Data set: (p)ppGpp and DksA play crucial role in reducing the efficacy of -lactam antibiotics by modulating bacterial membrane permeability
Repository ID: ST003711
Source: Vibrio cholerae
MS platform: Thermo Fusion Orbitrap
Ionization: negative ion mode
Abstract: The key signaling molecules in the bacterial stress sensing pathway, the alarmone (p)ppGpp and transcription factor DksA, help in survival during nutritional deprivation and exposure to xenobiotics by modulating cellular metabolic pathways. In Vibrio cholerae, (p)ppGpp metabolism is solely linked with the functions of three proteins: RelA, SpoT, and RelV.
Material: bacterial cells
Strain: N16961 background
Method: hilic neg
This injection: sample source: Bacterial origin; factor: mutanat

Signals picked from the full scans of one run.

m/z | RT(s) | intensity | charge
362.820 | 943 | 9.9e3 | -
143.978 | 943 | 5.2e3 | -
164.021 | 946 | 5.2e3 | -
199.098 | 946 | 5.0e3 | -
132.020 | 946 | 5.0e3 | -
336.888 | 946 | 4.7e3 | -
314.980 | 948 | 1.2e4 | -
408.912 | 950 | 1.4e4 | -
240.798 | 950 | 5.4e3 | -
420.721 | 950 | 5.3e3 | -
137.024 | 952 | 8.7e3 | -
91.003 | 957 | 1.3e4 | -
336.971 | 957 | 5.7e3 | -
380.889 | 957 | 5.7e3 | -
325.185 | 957 | 5.1e3 | -
352.997 | 957 | 4.6e3 | -
129.056 | 958 | 3.9e4 | -
151.061 | 958 | 1.1e4 | -
127.001 | 960 | 3.2e4 | -
558.893 | 960 | 5.1e3 | -
85.029 | 962 | 6.4e3 | -
111.009 | 962 | 5.1e3 | -
129.056 | 969 | 3.7e4 | 1
348.786 | 969 | 5.0e3 | -
568.767 | 969 | 4.9e3 | -
203.023 | 970 | 8.6e3 | -
460.797 | 972 | 5.8e3 | -
486.890 | 972 | 4.9e3 | -
686.812 | 972 | 4.8e3 | -
201.026 | 974 | 4.6e4 | -
218.006 | 977 | 1.1e4 | -
134.047 | 981 | 3.5e4 | -
103.003 | 981 | 6.7e3 | -
320.747 | 981 | 5.5e3 | -
103.040 | 983 | 9.2e3 | -
87.045 | 983 | 5.6e3 | -
566.769 | 985 | 4.7e3 | -
98.967 | 988 | 5.2e4 | -
98.025 | 988 | 4.0e4 | -
136.051 | 988 | 6.6e3 | -
134.944 | 988 | 6.4e3 | -
184.994 | 988 | 5.1e3 | -
223.020 | 988 | 4.9e3 | -
116.972 | 990 | 5.1e4 | -
127.001 | 990 | 3.4e4 | -
662.767 | 990 | 5.9e3 | -
83.025 | 992 | 3.2e4 | -
524.772 | 992 | 6.2e3 | -
622.749 | 999 | 5.1e3 | -
426.878 | 999 | 4.6e3 | -
115.040 | 1002 | 4.1e4 | -
143.071 | 1002 | 3.7e4 | -
173.118 | 1002 | 6.4e3 | -
134.047 | 1006 | 3.4e4 | -
238.801 | 1006 | 4.7e3 | -
240.798 | 1008 | 4.8e3 | -
194.956 | 1009 | 6.0e3 | -
102.957 | 1009 | 4.6e3 | -
558.892 | 1011 | 4.8e3 | -
98.967 | 1013 | 5.0e4 | -
127.001 | 1013 | 3.6e4 | -
123.028 | 1014 | 7.5e3 | -
96.960 | 1016 | 5.2e3 | -
158.090 | 1020 | 5.0e3 | -
129.056 | 1022 | 4.0e4 | -
134.047 | 1022 | 3.3e4 | -
176.936 | 1022 | 5.5e3 | -
590.833 | 1022 | 5.0e3 | -
223.020 | 1023 | 4.6e3 | -
157.087 | 1025 | 3.8e4 | -
123.020 | 1025 | 5.4e3 | -
94.030 | 1025 | 4.6e3 | -
638.723 | 1027 | 5.0e3 | -
105.019 | 1029 | 2.7e4 | -
123.009 | 1029 | 7.2e3 | -
98.967 | 1030 | 5.2e4 | -
117.056 | 1030 | 1.1e4 | -
116.972 | 1032 | 5.4e4 | -
143.071 | 1032 | 3.7e4 | -
157.051 | 1032 | 4.8e3 | -
364.818 | 1032 | 4.6e3 | -
129.056 | 1034 | 3.8e4 | -
392.938 | 1034 | 1.1e4 | -
88.004 | 1034 | 6.7e3 | -
151.051 | 1036 | 5.8e3 | -
312.927 | 1036 | 5.4e3 | -
588.751 | 1036 | 5.2e3 | -
135.031 | 1036 | 4.9e3 | -
155.046 | 1037 | 4.7e3 | -
98.025 | 1039 | 3.2e4 | -
116.035 | 1039 | 1.6e4 | -
566.770 | 1039 | 5.2e3 | -
192.959 | 1043 | 1.5e4 | -
330.880 | 1044 | 5.2e3 | -
74.025 | 1046 | 1.2e4 | -
98.025 | 1048 | 3.8e4 | -
129.056 | 1048 | 3.7e4 | -
87.009 | 1048 | 1.7e4 | -
145.087 | 1048 | 1.3e4 | -
136.941 | 1048 | 5.8e3 | -
